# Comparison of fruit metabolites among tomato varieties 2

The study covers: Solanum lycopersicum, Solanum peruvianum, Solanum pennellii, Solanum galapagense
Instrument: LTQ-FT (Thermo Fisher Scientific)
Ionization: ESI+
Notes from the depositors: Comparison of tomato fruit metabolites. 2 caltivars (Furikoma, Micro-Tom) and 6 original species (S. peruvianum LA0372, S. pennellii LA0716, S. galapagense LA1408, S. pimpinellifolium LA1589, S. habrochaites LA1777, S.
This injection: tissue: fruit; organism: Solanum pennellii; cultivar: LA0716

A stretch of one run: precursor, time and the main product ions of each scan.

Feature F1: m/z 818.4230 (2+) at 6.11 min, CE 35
665.991 218
679.777 321
680.472 243
722.538 135
736.274 375
737.011 360
744.499 144
777.816 357
778.643 275
786.659 999
801.104 224
1164.545 456
1165.567 196
1221.476 151

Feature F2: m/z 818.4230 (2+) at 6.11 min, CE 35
666.108 217
679.979 484
722.531 120
736.475 708
744.247 116
778.112 499
786.600 999
801.215 145
808.341 75
994.341 96
1065.361 116
1164.488 362
1165.536 237
1221.548 140

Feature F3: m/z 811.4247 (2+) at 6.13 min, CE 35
666.401 165
679.842 112
680.534 411
722.781 160
736.893 999
737.939 64
788.565 198
793.258 65
801.999 50
1066.421 82
1164.541 69
1165.519 125
1166.529 50
1222.525 53

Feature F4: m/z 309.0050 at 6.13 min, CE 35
175.035 55
176.019 39
181.158 23
202.048 117
203.007 211
208.983 82
210.125 84
244.031 96
245.043 853
246.113 126
265.902 97
266.953 352
279.991 94
281.004 999

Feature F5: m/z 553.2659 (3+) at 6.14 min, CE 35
457.190 295
481.443 253
532.127 174
533.811 209
538.477 186
541.724 311
575.469 376
621.769 215
622.480 189
631.956 600
676.489 453
690.508 999
701.567 310
732.846 171

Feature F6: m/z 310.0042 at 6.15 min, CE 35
177.074 52
202.028 97
204.021 204
208.106 44
209.138 69
210.988 37
225.053 35
240.074 34
244.048 314
245.050 48
246.052 569
247.110 113
268.012 513
282.000 999

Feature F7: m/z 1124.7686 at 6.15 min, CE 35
995.666 64
1038.602 34
1066.541 999
1067.679 78
1096.586 37
1106.560 232
1107.572 25

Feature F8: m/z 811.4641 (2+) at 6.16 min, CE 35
665.869 52
666.561 97
680.260 352
680.994 141
722.959 109
728.053 50
736.942 999
788.564 185
793.649 89
802.460 43
1066.456 53
1164.479 54
1165.495 139
1222.493 62

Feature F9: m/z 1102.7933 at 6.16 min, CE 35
339.176 71
485.262 127
486.184 215
504.386 91
608.361 121
647.372 148
648.404 287
665.347 672
666.295 999
892.499 101
893.411 85
989.422 69
1044.519 239
1084.619 416

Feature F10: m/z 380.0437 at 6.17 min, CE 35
311.977 999

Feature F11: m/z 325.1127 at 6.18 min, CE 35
127.095 85
145.059 95
162.883 142
199.109 25
216.957 31
223.020 49
229.073 21
247.066 41
253.024 91
258.836 142
271.073 307
288.275 230
288.962 999
307.065 84

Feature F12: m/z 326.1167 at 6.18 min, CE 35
127.125 87
146.043 35
162.872 51
164.030 171
216.778 23
230.171 24
236.054 42
253.961 57
259.207 21
260.015 49
272.011 391
282.154 243
289.767 999
308.015 32
